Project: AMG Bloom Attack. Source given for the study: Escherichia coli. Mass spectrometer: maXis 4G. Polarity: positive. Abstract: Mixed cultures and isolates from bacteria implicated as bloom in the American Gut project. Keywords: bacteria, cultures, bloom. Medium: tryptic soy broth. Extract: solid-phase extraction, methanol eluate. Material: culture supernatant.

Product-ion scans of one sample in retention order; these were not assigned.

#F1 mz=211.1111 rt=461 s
211.111	100
183.123	9
170.169	4
169.031	3
154.048	12
153.030	2
140.121	3
138.107	2
125.054	2
109.057	3
98.044	13
87.081	2
86.081	14
86.046	3

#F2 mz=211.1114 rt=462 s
211.110	100
183.117	11
167.123	6
155.131	6
155.057	4
154.056	5
142.068	3
138.106	10
127.068	5
124.091	4
114.072	3
110.037	5
86.081	21
85.025	4

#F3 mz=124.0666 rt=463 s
124.067	100
116.955	6
95.034	4

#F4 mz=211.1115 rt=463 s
211.111	100
183.122	4
170.055	3
168.053	4
167.121	2
155.134	4
154.050	8
153.047	3
138.107	4
129.988	2
127.062	4
113.054	3
111.044	3
98.042	14
87.087	3
86.082	14
82.053	3
80.931	2

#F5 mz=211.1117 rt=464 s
211.111	100
195.085	1
185.138	4
184.122	2
183.119	3
166.092	2
158.006	2
155.133	2
155.115	2
154.043	3
153.047	2
141.081	3
114.073	2
98.046	7
87.087	2
86.082	11
80.935	2

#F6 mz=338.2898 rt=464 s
338.293	100
322.268	24
321.270	28
244.090	66
212.171	12
198.155	21
179.048	11
171.085	20
149.109	11
143.097	26
142.099	15
130.029	16
128.086	17
123.094	12
116.048	14
114.077	13
97.044	14
86.049	10

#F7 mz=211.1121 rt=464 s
211.112	100
194.091	2
183.124	6
183.091	2
167.135	2
166.097	2
156.125	2
154.053	7
138.105	6
114.072	1
114.037	2
105.053	2
99.048	3
98.043	3
86.082	12

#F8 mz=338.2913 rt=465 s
338.292	100
322.269	8
321.270	31
303.260	19
296.253	5
244.091	7
212.168	6
184.140	11
177.139	6
149.110	9
143.096	7
128.087	9
123.098	10
111.100	9
100.060	6
97.084	12
97.052	8
83.071	12

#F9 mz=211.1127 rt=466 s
211.113	100
193.151	2
183.089	3
167.107	3
155.055	4
154.062	3
138.105	3
124.057	5
112.021	3
108.042	3
99.045	4
98.044	14
87.088	4
86.083	20

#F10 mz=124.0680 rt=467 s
124.068	100
115.943	8
84.030	9

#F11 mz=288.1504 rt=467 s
288.150	29
245.091	16
228.071	23
215.095	28
214.097	42
212.136	13
211.053	15
175.076	21
172.089	25
171.090	30
161.076	17
161.050	15
155.065	16
142.101	22
142.080	19
127.069	21
86.084	100
83.047	13

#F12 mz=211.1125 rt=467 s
211.113	100
184.122	3
183.125	5
182.070	4
154.050	4
153.100	3
153.042	7
141.047	3
137.046	3
125.050	4
114.075	12
98.044	9
97.080	3
87.082	4
86.082	21
86.046	2

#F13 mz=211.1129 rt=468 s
211.113	100
184.130	4
183.122	7
165.044	3
155.134	4
155.048	3
154.052	7
153.044	3
138.107	7
137.048	4
127.060	5
114.075	11
113.050	4
113.017	2
105.966	4
98.047	6
86.080	12

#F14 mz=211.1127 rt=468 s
211.112	100
185.119	4
183.124	11
182.946	3
171.107	5
167.127	3
166.018	3
155.131	5
155.055	4
154.051	12
149.992	2
138.099	8
98.051	9
87.087	3
86.083	19

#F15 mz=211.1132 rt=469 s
211.113	100
195.081	2
194.078	2
185.132	2
183.119	13
170.169	4
168.122	4
155.130	4
154.048	3
137.043	2
136.084	3
126.115	3
114.075	9
99.047	3
98.045	21
95.054	3
86.084	20

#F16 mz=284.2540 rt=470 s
284.255	100
261.859	5
251.873	4
230.841	3
188.979	3
186.922	5
149.142	4
142.081	4
137.113	4
125.081	5
116.057	8
115.941	4
115.036	4
113.053	6
110.056	6
97.088	10
85.073	4
83.072	5

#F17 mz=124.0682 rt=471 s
124.069	100
106.054	7
84.065	9
83.049	7

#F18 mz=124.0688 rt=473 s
124.070	100
83.049	12

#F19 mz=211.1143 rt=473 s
211.115	100
185.135	3
184.131	2
183.121	7
167.101	2
154.052	5
141.119	3
139.112	3
138.117	4
138.097	2
137.053	3
128.045	3
123.099	2
114.075	4
114.058	2
112.038	3
98.048	3
86.084	17

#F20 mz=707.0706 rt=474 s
707.070	100
447.056	3
431.027	5
430.035	2
429.033	2
373.043	5
372.047	4
371.050	6
357.019	4
355.021	2
301.018	2
300.021	5
299.019	6
284.971	3
227.008	2
226.011	2
225.015	6
223.030	5

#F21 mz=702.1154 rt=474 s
445.060	21
429.026	39
372.049	27
371.051	100
358.980	25
356.021	18
355.021	58
300.022	18
299.020	79
297.040	33
284.969	59
282.991	20
268.942	18
266.962	30
226.013	18
225.011	88
223.032	65
167.031	27

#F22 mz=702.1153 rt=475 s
445.059	34
429.028	36
372.052	37
371.049	83
358.979	40
356.020	24
355.019	74
300.019	26
299.020	95
297.041	23
285.968	18
284.971	61
282.992	20
268.942	20
266.963	35
225.011	100
223.032	62
167.031	24

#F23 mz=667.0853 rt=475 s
431.026	24
430.029	34
429.029	100
360.979	15
359.980	28
358.980	84
356.017	18
355.020	47
342.948	11
324.940	10
299.021	24
284.970	26
266.963	12
239.059	43
225.013	43
167.031	42
149.023	20
91.043	32

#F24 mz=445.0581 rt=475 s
443.248	5
429.028	23
360.983	13
359.975	18
358.981	100
342.954	8
299.017	7
286.920	5
283.992	8
225.011	32
223.027	7
190.965	5
168.034	6
167.029	11
165.064	5
149.023	20
147.043	6
91.043	25

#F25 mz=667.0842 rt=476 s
431.022	27
430.029	47
429.028	100
360.980	19
359.980	43
358.980	83
357.022	23
355.024	64
342.949	20
299.027	20
284.969	29
240.062	23
239.062	65
225.012	33
167.031	39
150.019	16
149.024	26
91.044	41

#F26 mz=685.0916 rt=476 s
445.056	54
430.033	29
429.031	79
371.048	60
360.978	20
359.978	41
358.978	83
357.020	21
356.021	31
355.019	69
342.965	22
299.019	74
284.974	58
239.061	41
225.013	100
223.037	49
149.023	19
91.045	28

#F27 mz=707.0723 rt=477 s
707.072	100
447.046	3
432.022	3
431.030	5
430.018	3
428.154	6
374.059	3
373.051	9
372.048	3
371.053	8
358.974	3
358.014	3
357.019	7
356.022	3
355.021	8
301.012	3
299.016	4
298.043	3

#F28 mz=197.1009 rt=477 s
197.102	100
195.089	3
169.110	19
155.056	2
154.053	11
153.035	3
151.129	3
151.073	3
146.051	2
141.122	5
125.054	4
125.006	3
124.096	6
99.050	3
98.035	4
97.041	5

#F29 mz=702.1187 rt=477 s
447.063	17
446.064	27
445.063	43
430.020	23
429.021	50
372.045	25
371.049	100
357.019	26
355.027	58
342.951	21
300.033	19
299.021	46
297.046	37
284.969	52
225.010	90
223.033	55
207.003	18
167.035	39

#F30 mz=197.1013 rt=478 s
197.102	100
190.961	3
170.108	5
169.109	13
155.066	4
154.050	5
153.042	3
151.085	5
150.092	7
141.118	8
127.036	2
99.080	5
98.050	18
84.033	5
83.917	3
80.936	4

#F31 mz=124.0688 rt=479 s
124.069	100
106.058	6
106.016	6
79.040	5

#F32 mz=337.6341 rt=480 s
271.020	35
261.084	55
249.053	31
244.098	100
213.081	38
211.174	52
202.084	43
164.051	32
156.948	32
154.043	44
143.099	60
131.031	40
129.074	32
102.928	47
101.056	36
97.086	56
88.063	81
85.085	45

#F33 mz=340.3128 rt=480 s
340.313	100
338.297	19
301.033	4
245.089	15
244.092	6
236.200	4
200.174	5
184.144	4
167.124	5
163.127	4
156.114	5
143.098	6
135.099	6
111.063	4
102.934	3
98.047	3
88.061	7
84.028	5

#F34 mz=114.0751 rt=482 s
114.075	100
99.993	11
80.982	10

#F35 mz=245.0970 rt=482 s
245.099	100
233.868	12
230.759	13
227.132	8
203.942	10
185.867	10
184.862	7
181.133	7
181.082	13
162.892	11
146.940	12
131.031	8
124.071	28
120.064	26
119.054	8

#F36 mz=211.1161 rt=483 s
211.115	100
194.110	3
185.135	1
183.127	10
164.984	2
155.133	5
154.045	2
148.926	2
141.962	3
136.109	3
135.101	3
121.084	1
114.071	4
114.048	3
98.044	4
86.084	12

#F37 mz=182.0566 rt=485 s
182.058	100
165.080	10
164.046	21
161.944	14
153.118	10
153.081	10
150.057	10
138.048	14
135.070	12
125.057	16
118.141	5
118.023	6
81.055	14

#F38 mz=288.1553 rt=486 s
288.159	10
224.119	6
217.103	6
214.104	18
186.103	7
175.083	21
171.086	14
169.086	8
164.097	5
143.098	5
142.106	10
142.073	10
116.051	14
110.058	11
87.081	6
86.084	100
84.032	6
80.936	11

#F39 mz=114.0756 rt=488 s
114.075	100
102.000	9
98.994	31
86.081	3

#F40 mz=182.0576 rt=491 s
182.059	100
164.049	5
163.066	8
163.033	7
156.044	7
155.100	29
153.121	7
140.074	8
138.109	7
138.063	7
138.039	6
125.048	10
123.102	7
123.075	14
118.049	9
115.040	7

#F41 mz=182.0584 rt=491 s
182.059	100
168.050	7
165.048	4
164.047	19
163.039	5
157.931	5
155.099	20
153.117	18
147.048	5
141.053	7
140.057	11
139.071	7
138.050	7
136.060	4
114.076	7
110.057	5
85.063	10
80.037	9

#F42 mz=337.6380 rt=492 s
268.132	9
261.091	17
245.102	12
244.099	100
233.099	17
228.076	3
227.074	16
171.092	24
147.081	3
147.059	25
144.099	7
143.100	71
136.058	6
130.033	22
120.065	8
115.073	3
102.042	3
84.034	9

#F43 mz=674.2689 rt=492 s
674.272	27
505.186	22
504.184	68
431.179	5
407.142	4
403.183	3
268.134	4
261.092	8
245.103	11
244.099	100
234.101	3
233.100	18
227.073	5
171.091	4
147.058	21
143.100	6
136.057	6
130.034	7

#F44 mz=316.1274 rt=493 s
273.102	18
272.100	100
244.098	11
240.106	18
229.127	42
227.084	22
200.124	10
188.070	26
166.078	15
130.035	25
129.087	19
112.072	11
110.051	10
104.040	17
101.060	15
86.085	22
84.069	14
84.032	26

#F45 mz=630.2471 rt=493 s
630.249	100
627.297	3
391.151	6
369.149	6
359.165	3
309.153	3
245.103	9
244.099	51
241.107	3
240.106	6
227.077	4
222.099	3
183.101	2
147.057	17
130.034	4
129.086	17
120.064	7
84.068	2

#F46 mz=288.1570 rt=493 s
288.154	13
214.103	15
186.111	3
175.086	28
172.096	3
171.091	27
169.088	4
143.098	6
142.106	5
142.080	10
129.086	4
127.071	4
120.065	3
118.071	12
116.055	27
112.072	3
87.086	4
86.085	100

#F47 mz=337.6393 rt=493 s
268.131	3
262.095	4
261.093	14
245.104	11
244.099	100
233.100	18
227.077	7
171.092	25
147.059	25
144.104	7
143.099	68
136.058	8
130.034	17
129.095	3
115.071	2
110.058	3
87.088	4
84.033	6

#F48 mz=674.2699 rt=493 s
674.266	19
506.195	4
505.187	19
504.184	69
431.177	3
407.147	4
268.133	3
261.092	5
245.100	11
244.099	100
234.104	3
233.099	12
227.074	5
171.090	4
147.058	21
143.098	5
136.059	5
130.033	7

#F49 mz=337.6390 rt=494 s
268.133	4
261.123	5
261.092	17
245.099	16
244.099	100
233.101	25
227.076	13
171.094	17
147.058	16
144.104	5
143.100	64
136.056	13
130.033	17
129.087	5
120.065	4
119.035	4
86.085	4
84.032	13

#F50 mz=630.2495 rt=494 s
630.249	100
391.152	6
387.155	6
369.156	4
359.163	2
309.158	3
245.100	5
244.098	44
240.101	4
227.078	6
222.100	5
199.080	3
186.104	3
147.058	19
130.032	5
129.086	17
120.066	8
84.070	3

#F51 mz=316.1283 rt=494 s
273.102	14
272.105	100
255.076	18
240.101	18
229.126	37
202.065	11
200.125	44
195.054	12
188.066	23
183.102	24
130.031	13
129.084	15
120.066	24
112.072	17
102.039	18
86.084	39
84.068	16
84.035	22

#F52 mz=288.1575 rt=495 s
288.156	7
217.113	2
214.102	17
176.087	2
175.086	27
172.095	4
171.092	22
169.088	1
157.082	2
143.100	5
142.105	5
142.081	12
129.085	6
120.067	5
118.072	4
116.057	30
87.089	6
86.085	100

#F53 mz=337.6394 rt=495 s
268.136	3
262.098	3
261.091	12
245.103	7
244.100	100
234.109	4
233.101	24
228.078	4
227.079	13
171.092	17
147.058	23
144.100	5
143.101	89
136.059	14
130.034	10
120.066	7
86.084	4
84.035	8

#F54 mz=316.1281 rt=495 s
272.102	100
255.080	30
240.103	17
229.127	29
227.081	21
222.099	16
213.060	22
200.126	51
199.153	14
188.072	20
147.056	15
141.085	19
130.035	26
129.086	61
120.067	22
112.073	17
84.071	34
84.033	36

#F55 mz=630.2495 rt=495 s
630.249	100
627.293	2
391.150	3
387.157	3
369.150	5
309.150	3
258.127	2
245.103	5
244.100	56
240.110	8
227.077	4
222.097	4
183.105	2
147.059	12
130.035	6
129.087	12
120.066	4
84.068	3

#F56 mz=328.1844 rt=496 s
326.342	5
326.304	3
326.163	3
283.117	3
229.125	9
214.140	5
213.132	36
211.120	8
188.046	5
186.146	7
185.143	69
183.126	10
137.059	3
136.061	4
120.066	12
117.060	9
116.056	100
86.086	34

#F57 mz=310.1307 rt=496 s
310.133	31
286.126	10
245.137	7
245.101	12
244.138	100
226.124	22
217.106	23
206.074	12
183.125	8
156.059	8
147.098	12
130.070	12
129.088	15
120.065	14
116.056	10
104.037	45
86.088	11
84.067	14

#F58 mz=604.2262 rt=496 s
604.227	100
490.182	9
489.178	35
461.186	6
441.180	6
360.145	9
326.128	9
261.091	17
244.099	4
233.102	15
229.088	6
227.075	19
197.105	14
181.072	4
170.115	5
169.113	24
136.059	29
116.055	8

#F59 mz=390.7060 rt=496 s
341.220	27
341.179	16
323.210	33
245.102	16
244.098	100
227.078	11
211.116	24
201.095	12
195.056	14
183.126	60
181.102	13
169.114	26
147.060	46
136.057	19
129.087	37
86.086	25
85.054	13
84.071	28

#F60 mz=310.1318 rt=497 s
310.134	28
286.134	15
251.094	8
245.120	23
244.138	78
226.132	8
217.110	8
201.080	8
175.074	7
147.093	16
130.081	8
130.037	7
120.066	13
116.055	13
104.039	100
86.085	10
84.070	17
84.032	7

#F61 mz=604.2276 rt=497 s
604.227	100
490.178	11
489.177	33
461.176	5
441.181	8
360.149	7
326.132	11
262.094	3
261.092	18
245.082	3
233.100	12
229.090	5
227.075	13
197.105	14
169.113	18
136.059	27
116.056	10
91.043	2

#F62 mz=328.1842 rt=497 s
328.186	10
326.157	6
244.133	5
230.134	6
229.124	8
214.136	8
213.134	29
211.124	13
201.117	5
186.148	9
185.141	83
183.128	13
153.032	5
121.067	5
120.065	6
118.058	5
116.057	100
86.085	28

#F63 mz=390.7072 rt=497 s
341.213	15
341.180	11
310.175	11
244.101	100
227.075	8
219.106	8
211.121	18
197.106	10
184.127	11
183.126	47
169.116	11
136.064	10
129.088	9
120.068	10
110.059	9
86.084	12
84.070	50
84.033	9

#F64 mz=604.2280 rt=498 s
604.226	100
490.179	12
489.179	48
441.180	4
361.156	5
360.148	13
326.132	8
262.093	5
261.092	16
244.101	7
234.105	5
233.101	20
227.076	23
197.101	15
170.114	4
169.113	32
136.058	34
116.056	16

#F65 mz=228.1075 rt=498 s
228.109	23
211.082	100
211.055	18
207.132	13
202.136	10
181.077	23
178.035	10
169.082	40
149.052	11
141.082	12
141.060	9
116.056	28
111.060	10
99.054	9
96.069	16
90.967	10
86.029	11
84.070	23

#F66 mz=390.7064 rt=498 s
377.308	9
341.212	10
310.181	11
284.111	9
245.100	16
244.102	100
212.122	10
211.121	23
183.124	42
173.107	15
147.059	20
136.064	11
130.042	10
129.086	18
120.064	11
116.061	10
86.086	28
84.070	37

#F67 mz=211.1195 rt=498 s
211.119	100
184.134	2
183.134	2
176.104	1
168.114	2
155.060	2
154.053	6
141.082	3
140.031	2
138.112	4
122.061	2
113.026	2
110.059	2
105.055	6
97.089	2
87.085	1
86.085	11
85.033	2

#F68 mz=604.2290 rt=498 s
604.228	100
490.184	9
489.177	35
461.188	5
441.182	5
361.152	3
360.151	7
326.131	6
261.090	12
244.101	5
233.101	11
229.086	3
227.077	11
209.068	3
197.105	10
169.114	18
136.058	20
116.057	10

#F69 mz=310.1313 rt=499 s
310.135	40
245.144	21
244.137	93
238.112	13
226.134	14
224.087	17
223.094	18
217.110	30
201.089	16
147.094	23
130.070	24
130.033	15
129.085	37
120.066	21
116.055	35
106.036	15
104.039	100
84.067	13

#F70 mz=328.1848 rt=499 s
326.098	6
240.102	7
229.874	7
229.124	10
221.088	6
215.142	6
214.138	8
213.135	50
209.026	6
186.148	19
185.142	100
185.099	6
183.129	20
154.074	6
117.060	9
116.056	89
86.086	69
84.070	9

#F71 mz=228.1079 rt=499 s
212.083	11
211.086	100
184.127	14
181.103	9
181.082	8
179.043	9
178.042	15
169.073	37
143.090	8
141.084	11
130.049	8
118.928	8
116.054	9
113.096	12
86.084	15
85.026	14
84.070	9
84.034	14

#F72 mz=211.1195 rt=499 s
211.120	100
209.078	2
190.092	2
183.127	9
169.071	2
157.003	2
153.048	2
138.115	2
136.108	2
129.054	2
127.070	2
123.067	2
122.071	2
114.079	3
105.055	7
98.083	2
98.048	8
86.086	19

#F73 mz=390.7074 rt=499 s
373.149	10
341.212	10
323.204	12
280.174	12
245.101	13
244.133	9
244.100	100
227.076	11
211.115	26
183.128	28
181.110	16
147.058	44
143.100	10
132.069	15
129.086	25
101.055	9
86.086	22
84.069	36

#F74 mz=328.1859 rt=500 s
328.182	6
284.100	6
229.129	10
214.077	6
213.133	37
195.087	7
189.057	6
186.204	6
186.150	26
185.144	100
183.129	14
175.072	7
136.058	7
120.071	14
117.054	10
116.056	74
110.058	7
86.085	63
